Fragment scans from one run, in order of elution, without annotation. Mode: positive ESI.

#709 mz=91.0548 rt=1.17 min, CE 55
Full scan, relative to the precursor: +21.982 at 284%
MZ = 91.055 71.047 71.015 65.039 56.966
INTENSITY = 1.00 0.01 0.01 0.19 0.04

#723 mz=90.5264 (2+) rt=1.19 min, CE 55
MZ = 135.190 131.975 115.964 113.964 98.513 96.870 87.005 74.144 72.938 71.263 71.215 71.156 71.136 68.953 65.815 65.782 65.039 56.966
INTENSITY = 0.08 0.19 0.12 0.37 0.08 0.08 0.18 0.08 0.10 0.08 0.08 0.11 0.08 0.50 0.08 0.10 1.00 0.28

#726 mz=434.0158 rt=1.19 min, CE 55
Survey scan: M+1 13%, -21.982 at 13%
MZ = 159.998
INTENSITY = 1.00

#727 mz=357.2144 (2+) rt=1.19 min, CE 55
MZ = 216.123 202.108 159.999 159.065 145.050 143.094 126.055 123.117 115.039 114.566 102.092 101.024 99.045 84.081 81.071 70.066 67.055 58.066
INTENSITY = 0.73 1.00 0.20 0.87 0.90 0.52 0.13 0.74 0.53 0.48 0.52 0.13 0.96 0.80 0.78 0.25 0.13 0.22

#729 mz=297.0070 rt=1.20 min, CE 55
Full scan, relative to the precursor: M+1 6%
MZ = 274.033 273.030 255.020 231.019 205.037 204.029 203.024 194.024 176.014 161.002 159.998 136.062 81.071
INTENSITY = 0.02 0.07 0.06 0.03 0.03 0.02 0.16 0.03 0.12 0.02 1.00 0.06 0.03

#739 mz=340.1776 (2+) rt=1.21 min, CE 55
MZ = 657.367 328.109 300.114 283.087 273.030 272.119 255.020 204.008 203.024 199.029 179.086 178.078 176.014 159.998 145.050 84.081 81.071 70.066
INTENSITY = 0.31 0.16 0.83 0.18 0.21 0.18 0.14 0.34 0.16 0.23 1.00 0.18 0.49 0.17 0.18 0.24 0.17 0.40

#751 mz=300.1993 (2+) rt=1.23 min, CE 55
MZ = 216.123 202.107 176.014 159.065 145.050 143.094 123.117 115.039 114.565 110.072 102.092 99.045 86.097 84.081 81.071 70.066 67.055 58.066
INTENSITY = 0.30 0.72 0.26 0.39 0.66 0.36 0.77 0.26 0.29 0.23 1.00 0.48 0.36 0.68 0.79 0.29 0.17 0.30

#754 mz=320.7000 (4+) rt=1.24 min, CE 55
MZ = 303.142 261.124 233.128 227.139 216.123 202.107 179.086 174.039 159.065 145.050 143.094 123.117 120.081 120.058 115.040 114.566 102.092 99.045
INTENSITY = 0.11 0.26 0.22 0.13 0.58 1.00 0.21 0.12 0.37 0.79 0.39 0.75 0.27 0.28 0.16 0.26 0.29 0.45

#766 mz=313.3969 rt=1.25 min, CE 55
MZ = 273.030 255.019 218.035 216.123 202.107 181.092 180.089 179.086 176.013 175.972 159.998 159.065 145.050 143.094 130.087 123.117 120.081 114.566
INTENSITY = 0.44 0.24 0.20 0.50 1.00 0.71 0.64 0.32 0.15 0.19 0.31 0.27 0.51 0.23 0.27 0.43 0.16 0.14

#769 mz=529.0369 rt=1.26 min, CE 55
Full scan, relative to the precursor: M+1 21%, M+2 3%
MZ = 392.028 295.012 273.030 255.019 161.002 159.998 70.066
INTENSITY = 0.08 0.05 0.03 0.02 0.02 1.00 0.06

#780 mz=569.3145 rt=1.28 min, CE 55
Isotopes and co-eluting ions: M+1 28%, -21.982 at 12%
MZ = 569.315 502.341 304.870 279.814 203.087 200.219 159.998 111.001 80.960 76.092 74.951 70.066
INTENSITY = 1.00 0.02 0.07 0.02 0.10 0.02 0.21 0.01 0.02 0.01 0.01 0.03

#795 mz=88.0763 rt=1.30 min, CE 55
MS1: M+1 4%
MZ = 88.076 81.105 72.045 71.013 70.066
INTENSITY = 1.00 0.01 0.01 0.01 0.01

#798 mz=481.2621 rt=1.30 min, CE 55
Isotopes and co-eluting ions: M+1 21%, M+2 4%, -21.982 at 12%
MZ = 481.262 348.078 304.871 273.030 255.020 239.838 203.024 176.013 159.998 111.001 70.066
INTENSITY = 1.00 0.02 0.09 0.06 0.02 0.02 0.05 0.04 0.03 0.02 0.02

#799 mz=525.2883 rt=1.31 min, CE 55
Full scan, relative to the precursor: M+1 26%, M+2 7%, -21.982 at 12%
MZ = 525.289 368.345 312.083 304.874 299.205 166.060 159.998 70.066 61.029
INTENSITY = 1.00 0.01 0.02 0.04 0.02 0.02 0.03 0.06 0.02

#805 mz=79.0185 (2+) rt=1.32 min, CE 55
MZ = 120.024 105.045 97.008 95.050 94.878 79.022 76.516 73.961 68.163 67.511 65.527 65.515 63.999 62.976 61.011 56.966 53.039 53.003
INTENSITY = 0.13 0.05 1.00 0.35 0.05 0.21 0.09 0.06 0.06 0.07 0.05 0.05 0.14 0.05 0.05 0.70 0.10 0.04

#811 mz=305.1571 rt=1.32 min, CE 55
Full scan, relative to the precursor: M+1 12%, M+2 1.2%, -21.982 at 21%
MZ = 305.157 245.128 218.137 217.134 209.798 200.106 189.116 172.112 145.050 130.066 120.081 99.044 98.060 91.055 86.065 81.070 65.971 65.945
INTENSITY = 1.00 0.04 0.02 0.06 0.02 0.02 0.02 0.02 0.02 0.03 0.04 0.02 0.05 0.04 0.02 0.03 0.02 0.02

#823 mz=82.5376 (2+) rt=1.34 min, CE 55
MZ = 164.777 100.025 88.024 82.538 80.035 77.003 76.516 73.894 72.029 71.530 71.030 67.511 67.042 62.025 59.522 56.966 56.050 55.055
INTENSITY = 0.05 0.21 0.06 0.17 0.24 0.05 0.05 0.06 0.13 0.06 1.00 0.13 0.07 0.13 0.06 0.60 0.07 0.39

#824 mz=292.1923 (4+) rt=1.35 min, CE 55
MZ = 247.993 236.999 216.123 213.983 212.987 202.108 195.972 159.065 145.050 143.094 136.076 123.117 114.566 102.092 99.045 95.086 84.081 81.071
INTENSITY = 0.76 0.13 0.19 1.00 0.14 0.59 0.18 0.12 0.54 0.19 0.36 0.42 0.13 0.43 0.19 0.13 0.25 0.35

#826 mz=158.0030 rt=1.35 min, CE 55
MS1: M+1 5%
MZ = 148.019 132.081 130.065 130.008 125.003 120.024 112.076 106.992 100.076 97.008 84.081 78.998 72.082 60.987
INTENSITY = 0.05 0.02 0.02 0.05 0.55 0.09 0.02 0.35 0.02 1.00 0.03 0.31 0.07 0.03

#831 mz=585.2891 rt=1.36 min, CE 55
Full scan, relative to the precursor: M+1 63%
MZ = 440.426 209.811 194.025 159.998 77.089 70.961 70.933 70.066 62.905 57.928
INTENSITY = 0.15 0.14 0.12 1.00 0.13 0.14 0.15 0.21 0.14 0.12

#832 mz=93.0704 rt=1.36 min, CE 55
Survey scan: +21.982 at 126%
MZ = 93.071 91.055 91.002 77.913 75.969 53.039 50.930
INTENSITY = 0.35 1.00 0.18 0.10 0.11 0.10 0.10

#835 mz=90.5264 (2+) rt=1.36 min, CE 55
MZ = 160.490 154.991 131.974 129.893 115.964 113.964 88.179 87.005 80.928 80.678 79.019 77.405 72.938 68.953 67.511 65.656 65.039 56.966
INTENSITY = 0.07 0.14 0.19 0.07 0.14 0.85 0.06 0.36 0.07 0.09 0.13 0.07 0.16 1.00 0.09 0.08 0.45 0.60

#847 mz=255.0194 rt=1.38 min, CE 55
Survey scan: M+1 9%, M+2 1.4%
MZ = 255.019 231.019 213.009 203.024 199.030 195.113 194.024 176.014 167.118 148.019 139.018 125.071 121.008 98.061 97.008 78.998 70.066 55.019
INTENSITY = 0.17 0.21 0.05 1.00 0.06 0.14 0.17 0.70 0.05 0.05 0.06 0.03 0.06 0.03 0.16 0.06 0.03 0.07

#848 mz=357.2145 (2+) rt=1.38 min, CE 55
MZ = 304.875 216.123 202.108 176.014 159.999 159.065 145.050 143.094 130.065 123.117 115.039 114.566 102.092 99.045 84.081 81.071 70.066 58.066
INTENSITY = 0.15 0.64 0.81 0.27 0.21 0.91 0.92 0.51 0.15 0.66 0.32 0.53 0.45 1.00 0.78 0.75 0.35 0.20

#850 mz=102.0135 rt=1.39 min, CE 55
MZ = 97.008 95.050 78.998 60.987
INTENSITY = 1.00 0.02 0.25 0.08

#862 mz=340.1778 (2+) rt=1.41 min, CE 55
MZ = 328.108 312.076 300.114 284.084 283.087 273.030 272.119 257.071 241.040 222.019 204.008 203.024 199.030 190.002 179.086 176.014 160.019 70.066
INTENSITY = 0.20 0.24 1.00 0.21 0.23 0.25 0.18 0.23 0.24 0.20 0.66 0.30 0.29 0.31 0.52 0.77 0.21 0.34

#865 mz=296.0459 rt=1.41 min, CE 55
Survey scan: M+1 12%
MZ = 296.046 274.032 273.030 255.019 231.019 213.009 204.885 203.024 199.029 194.024 176.014 159.998 148.019 145.049 136.062 97.008 81.071 55.019
INTENSITY = 0.15 0.05 0.66 0.43 0.25 0.05 0.07 1.00 0.07 0.19 0.70 0.20 0.05 0.04 0.05 0.11 0.04 0.06

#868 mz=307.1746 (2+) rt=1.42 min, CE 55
MZ = 470.229 253.991 205.304 193.066 190.003 180.333 176.014 137.039 123.023 121.008 89.060 81.071 72.082 70.066 66.572 65.591 60.800 56.966
INTENSITY = 0.31 0.39 0.31 0.66 1.00 0.43 0.50 0.56 0.39 0.44 0.39 0.38 0.32 0.38 0.31 0.33 0.32 0.58

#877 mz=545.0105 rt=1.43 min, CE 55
MZ = 497.165 387.478 304.874 273.030 223.965 207.796 175.972 161.002 159.999 69.994
INTENSITY = 0.16 0.16 0.25 0.23 0.14 0.32 0.53 0.17 1.00 0.14

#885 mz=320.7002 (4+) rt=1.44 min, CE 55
MZ = 304.884 304.864 291.983 261.124 247.993 216.123 207.976 203.186 202.108 190.002 176.014 159.065 145.050 143.094 123.117 120.081 102.092 99.045
INTENSITY = 0.27 0.30 0.42 0.37 0.48 0.59 0.34 0.73 1.00 0.22 0.32 0.39 0.63 0.36 0.69 0.32 0.37 0.32

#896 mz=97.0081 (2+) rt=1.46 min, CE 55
MZ = 100.025 97.008 86.135 78.998 72.938 70.066 69.046 69.034 68.453 68.058 68.050 67.953 67.453 63.033 56.966 55.935 55.055 55.019
INTENSITY = 0.05 0.28 0.04 0.09 0.08 0.23 0.06 0.10 0.11 0.05 0.07 0.11 0.07 0.04 1.00 0.42 0.09 0.06

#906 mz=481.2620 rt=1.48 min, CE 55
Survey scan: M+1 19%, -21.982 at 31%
MZ = 481.262 424.879 376.015 304.882 304.861 273.030 255.020 217.041 203.025 176.013 159.998 84.081 70.066 65.959 65.942 55.019
INTENSITY = 1.00 0.03 0.03 0.08 0.05 0.11 0.05 0.03 0.06 0.07 0.04 0.03 0.02 0.03 0.02 0.03

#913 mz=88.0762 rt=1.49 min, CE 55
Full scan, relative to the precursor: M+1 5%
MZ = 88.076 71.013 70.066
INTENSITY = 1.00 0.01 0.01

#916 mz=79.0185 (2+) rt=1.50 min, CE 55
MZ = 120.024 97.008 95.050 79.022 79.019 76.516 67.511 63.999 60.987 56.966
INTENSITY = 0.15 1.00 0.08 0.03 0.03 0.07 0.06 0.03 0.04 0.41

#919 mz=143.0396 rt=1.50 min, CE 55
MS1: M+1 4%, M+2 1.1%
MZ = 138.034 120.024 102.013 97.008 78.998 72.045 60.915 60.893
INTENSITY = 0.17 0.84 0.12 1.00 0.32 0.09 0.11 0.11

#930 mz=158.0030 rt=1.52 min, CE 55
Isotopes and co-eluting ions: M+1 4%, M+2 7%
MZ = 148.019 130.008 125.003 120.024 106.992 97.008 78.998 60.987
INTENSITY = 0.04 0.04 0.58 0.09 0.41 1.00 0.35 0.03

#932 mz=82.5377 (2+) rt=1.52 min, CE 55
MZ = 148.969 121.958 118.035 100.025 91.543 82.538 80.035 78.038 72.029 71.530 71.030 67.511 62.025 59.522 56.966 56.050 55.055 50.517
INTENSITY = 0.05 0.04 0.08 0.25 0.05 0.20 0.26 0.03 0.10 0.11 1.00 0.07 0.08 0.08 0.35 0.04 0.20 0.03

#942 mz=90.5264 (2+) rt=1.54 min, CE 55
MZ = 131.974 116.482 115.964 113.964 108.959 107.476 98.513 96.010 88.024 87.005 79.018 76.516 72.938 71.930 68.953 67.511 65.039 56.966
INTENSITY = 0.16 0.05 0.07 0.44 0.06 0.06 0.04 0.05 0.07 0.15 0.08 0.08 0.12 0.06 1.00 0.04 0.13 0.36

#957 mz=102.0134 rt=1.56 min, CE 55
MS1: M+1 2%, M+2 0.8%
MZ = 102.014 97.008 78.998 60.987
INTENSITY = 0.02 1.00 0.30 0.10

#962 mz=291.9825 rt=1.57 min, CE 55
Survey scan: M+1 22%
MZ = 291.983 263.988 254.002 247.993 213.982 211.993 205.982 194.966 193.982 176.014 166.971 156.987 150.976 145.049 136.076 102.092 81.071 55.019
INTENSITY = 0.20 0.05 0.03 1.00 0.04 0.05 0.04 0.06 0.05 0.05 0.07 0.07 0.05 0.03 0.04 0.04 0.03 0.03

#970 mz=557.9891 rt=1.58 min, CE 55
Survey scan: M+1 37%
MZ = 475.486 466.913 433.714 347.965 289.970 268.740 254.003 250.947 159.998 144.003 130.065 83.933 82.014 68.096 65.003 50.972
INTENSITY = 0.07 0.06 0.06 0.06 0.13 0.06 0.07 0.36 1.00 0.25 0.06 0.05 0.05 0.06 0.06 0.06

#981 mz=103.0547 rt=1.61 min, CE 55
MZ = 103.055 97.008 95.050 78.998 60.987
INTENSITY = 0.06 1.00 0.03 0.19 0.05

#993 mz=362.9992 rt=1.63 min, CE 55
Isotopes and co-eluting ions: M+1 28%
MZ = 339.112 263.987 249.889 243.985 208.185 204.996 190.849 190.002 176.014 159.998 145.050 73.884
INTENSITY = 0.13 0.16 0.07 0.08 0.17 0.08 0.08 0.09 0.10 1.00 0.08 0.08

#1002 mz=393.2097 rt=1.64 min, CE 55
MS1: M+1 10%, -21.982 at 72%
MZ = 393.209 294.864 290.038 216.771 210.017 160.009 150.027 149.023 148.958 123.998 82.959 77.080
INTENSITY = 1.00 0.08 0.09 0.07 0.07 0.07 0.10 0.28 0.08 0.09 0.09 0.08

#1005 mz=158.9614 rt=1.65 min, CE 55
MZ = 148.019 130.008 128.951 125.003 120.024 106.992 103.055 97.008 78.998 72.938 60.987 55.935
INTENSITY = 0.03 0.04 0.02 0.53 0.07 0.34 0.03 1.00 0.36 0.03 0.03 0.06

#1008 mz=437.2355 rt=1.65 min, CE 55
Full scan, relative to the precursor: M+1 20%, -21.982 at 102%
MZ = 437.237 423.507 304.876 255.846 229.951 205.803 205.793 199.098 146.103 122.857
INTENSITY = 1.00 0.09 0.20 0.09 0.08 0.12 0.24 0.09 0.09 0.08

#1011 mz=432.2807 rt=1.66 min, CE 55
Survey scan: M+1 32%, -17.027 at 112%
MZ = 423.120 403.104 287.835 250.976 232.218 209.233 167.215 159.998 109.915 102.928 91.992 89.060 77.005 68.067 62.920 62.916
INTENSITY = 0.11 0.09 0.07 0.09 0.10 0.09 0.09 1.00 0.08 0.10 0.09 0.73 0.09 0.11 0.09 0.10

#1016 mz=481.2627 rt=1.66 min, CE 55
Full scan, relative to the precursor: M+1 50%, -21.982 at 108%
MZ = 481.263 377.319 354.369 305.015 304.883 304.866 255.168 213.996 206.089 77.097 71.025
INTENSITY = 1.00 0.19 0.19 0.20 0.24 0.32 0.18 0.25 0.48 0.19 0.21

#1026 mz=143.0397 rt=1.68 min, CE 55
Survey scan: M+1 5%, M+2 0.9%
MZ = 143.039 138.034 120.024 98.041 97.982 97.037 97.008 78.998 76.071 75.009 61.001 60.987
INTENSITY = 0.24 0.25 0.95 0.11 0.10 0.12 1.00 0.60 0.09 0.10 0.11 0.20

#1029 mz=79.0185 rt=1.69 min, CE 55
MZ = 79.022 79.019 76.518 76.516 72.938 67.511 65.546 63.999 62.952 61.212 60.987 58.505 56.966
INTENSITY = 0.06 0.05 0.02 0.14 0.03 0.21 0.02 0.02 0.02 0.02 0.11 0.06 1.00

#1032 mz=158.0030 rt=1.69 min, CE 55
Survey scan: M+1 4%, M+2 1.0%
MZ = 148.019 130.008 125.003 120.024 106.992 97.008 78.998 60.987
INTENSITY = 0.03 0.03 0.53 0.08 0.37 1.00 0.36 0.02

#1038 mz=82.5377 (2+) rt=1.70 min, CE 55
MZ = 121.958 118.035 100.025 91.543 82.538 81.034 80.035 77.009 76.516 72.029 71.530 71.030 67.511 67.042 62.025 56.966 56.050 55.055
INTENSITY = 0.03 0.06 0.23 0.03 0.22 0.03 0.29 0.03 0.04 0.09 0.06 1.00 0.07 0.02 0.07 0.32 0.06 0.16

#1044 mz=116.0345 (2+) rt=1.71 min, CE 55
MZ = 206.799 120.024 116.035 98.061 97.008 92.949 88.040 84.218 78.998 77.230 74.938 70.066 70.030 60.045 60.009 56.014 55.019 54.035
INTENSITY = 0.05 0.03 1.00 0.05 0.12 0.03 0.92 0.02 0.02 0.02 0.07 0.16 0.61 0.04 0.49 0.43 0.31 0.08

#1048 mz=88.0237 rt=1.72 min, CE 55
MZ = 70.066 67.953
INTENSITY = 1.00 0.49

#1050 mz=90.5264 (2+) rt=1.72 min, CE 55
MZ = 154.990 131.975 115.964 113.964 107.476 87.005 79.019 77.424 72.938 72.081 71.326 71.247 68.953 68.464 67.511 65.769 65.039 56.966
INTENSITY = 0.06 0.18 0.11 0.46 0.08 0.15 0.09 0.06 0.15 0.05 0.05 0.05 1.00 0.05 0.06 0.06 0.09 0.37

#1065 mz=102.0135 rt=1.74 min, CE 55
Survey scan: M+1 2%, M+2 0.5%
MZ = 97.008 78.998 60.987
INTENSITY = 1.00 0.30 0.11

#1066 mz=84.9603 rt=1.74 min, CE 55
MZ = 84.960 71.953 69.034 67.055 56.966 56.050
INTENSITY = 0.98 0.21 0.07 0.02 1.00 0.04

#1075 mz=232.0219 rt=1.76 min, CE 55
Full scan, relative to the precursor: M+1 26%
MZ = 227.016 209.006 208.955 184.018 179.013 176.014 170.975 161.003 156.024 152.965 151.018 133.008 125.003 120.024 106.992 97.008 78.998 61.011
INTENSITY = 0.07 0.07 0.18 0.09 0.49 0.08 0.07 0.49 0.09 0.06 0.71 0.66 0.29 0.11 0.18 1.00 0.19 0.19

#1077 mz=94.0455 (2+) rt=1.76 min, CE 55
MZ = 171.985 150.966 148.969 132.955 130.959 121.958 105.045 104.908 100.487 99.537 91.482 91.055 91.002 90.531 67.055 56.966 55.055 53.039
INTENSITY = 0.20 0.34 1.00 0.22 0.49 0.58 0.21 0.36 0.23 0.37 0.61 0.48 0.50 0.33 0.73 0.22 0.20 0.22

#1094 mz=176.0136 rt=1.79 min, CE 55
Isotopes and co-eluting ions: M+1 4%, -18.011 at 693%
MZ = 176.014 166.066 166.029 151.055 148.055 148.019 139.018 138.034 133.044 130.008 125.003 121.008 120.024 106.992 97.008 84.960 78.998 56.966
INTENSITY = 0.32 0.08 0.05 0.19 0.11 0.16 0.17 0.06 0.13 0.07 0.67 0.11 0.13 0.46 1.00 0.17 0.28 0.14

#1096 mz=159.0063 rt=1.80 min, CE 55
MZ = 148.019 130.008 128.951 125.003 120.024 106.992 103.055 97.008 78.998 72.938 55.935
INTENSITY = 0.05 0.06 0.02 0.46 0.12 0.29 0.02 1.00 0.24 0.03 0.06

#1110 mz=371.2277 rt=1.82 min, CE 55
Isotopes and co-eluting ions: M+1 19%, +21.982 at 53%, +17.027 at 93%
MZ = 253.828 206.031 164.194 152.912 144.918 140.069 136.930 91.058 89.060 68.070 59.932
INTENSITY = 0.22 0.22 0.24 0.17 0.20 0.23 0.17 0.41 1.00 0.21 0.21

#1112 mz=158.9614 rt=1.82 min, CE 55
MZ = 148.018 130.008 125.003 120.024 106.992 103.055 97.008 78.998 72.938 60.987 55.935
INTENSITY = 0.03 0.04 0.50 0.09 0.34 0.03 1.00 0.39 0.03 0.03 0.06

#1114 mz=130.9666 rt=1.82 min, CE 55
MZ = 125.961 120.024 107.951 102.014 97.008 89.940 88.113 78.998 72.938 71.930 60.987
INTENSITY = 0.03 0.25 0.04 0.03 1.00 0.03 0.02 0.28 0.03 0.05 0.09

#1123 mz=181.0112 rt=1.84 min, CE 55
MZ = 179.081 174.985 169.065 154.073 153.070 152.062 125.071 97.008 75.027
INTENSITY = 0.02 0.11 0.05 0.06 1.00 0.48 0.02 0.07 0.03

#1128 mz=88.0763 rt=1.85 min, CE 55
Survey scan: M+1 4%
MZ = 88.076 72.045 70.066 64.994
INTENSITY = 1.00 0.01 0.01 0.01

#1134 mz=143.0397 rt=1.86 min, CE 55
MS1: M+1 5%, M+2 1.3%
MZ = 143.040 138.034 133.162 120.024 113.982 97.068 97.008 89.054 84.961 78.998
INTENSITY = 0.13 0.26 0.11 1.00 0.11 0.09 0.89 0.10 0.14 0.35

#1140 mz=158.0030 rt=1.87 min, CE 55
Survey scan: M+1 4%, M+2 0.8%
MZ = 148.019 130.008 125.003 120.024 106.992 97.008 78.998 60.987
INTENSITY = 0.04 0.04 0.60 0.06 0.40 1.00 0.36 0.03

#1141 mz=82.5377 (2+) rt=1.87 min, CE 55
MZ = 148.969 123.041 118.035 100.025 91.543 82.538 80.035 72.029 71.530 71.030 67.511 62.025 59.522 58.999 56.966 56.050 55.055 50.517
INTENSITY = 0.04 0.03 0.06 0.25 0.05 0.21 0.29 0.12 0.08 1.00 0.05 0.05 0.05 0.03 0.25 0.05 0.10 0.03

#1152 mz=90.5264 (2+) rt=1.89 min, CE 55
MZ = 131.974 115.964 113.964 107.951 98.512 87.005 79.019 76.516 72.938 72.081 71.930 68.953 68.260 67.511 65.039 63.109 58.505 56.966
INTENSITY = 0.17 0.14 0.51 0.09 0.06 0.18 0.09 0.08 0.14 0.05 0.07 1.00 0.06 0.14 0.10 0.06 0.05 0.62

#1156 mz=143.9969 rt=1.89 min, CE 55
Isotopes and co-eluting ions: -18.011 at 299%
MZ = 131.962 121.966 120.024 97.008 84.960 78.998 72.045 62.930 60.987 56.966 50.973
INTENSITY = 0.15 0.56 0.69 1.00 0.61 0.27 0.21 0.77 0.22 0.16 0.14

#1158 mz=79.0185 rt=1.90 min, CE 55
MZ = 79.022 79.018 76.516 72.938 67.511 63.998 60.987 58.505 56.966 53.039
INTENSITY = 0.02 0.06 0.18 0.03 0.16 0.02 0.13 0.07 1.00 0.02

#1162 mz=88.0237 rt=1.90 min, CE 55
MZ = 88.022 70.066
INTENSITY = 0.66 1.00

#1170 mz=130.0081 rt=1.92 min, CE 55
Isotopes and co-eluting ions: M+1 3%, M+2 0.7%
MZ = 120.024 102.013 97.008 88.113 78.998 60.987
INTENSITY = 0.23 0.03 1.00 0.02 0.29 0.09

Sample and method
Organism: Bacteroides thetaiotaomicron
MS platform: Thermo Q-Exactive HF
Study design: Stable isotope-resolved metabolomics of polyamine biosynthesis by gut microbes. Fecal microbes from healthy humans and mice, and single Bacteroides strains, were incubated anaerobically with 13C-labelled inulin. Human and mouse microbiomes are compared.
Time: 24 h
Method: Fmoc-derivatization-LC-HRMS
Strain: ATCC 29148
Material: microbial cells
Treatment: 13C-labelled inulin tracer
Title: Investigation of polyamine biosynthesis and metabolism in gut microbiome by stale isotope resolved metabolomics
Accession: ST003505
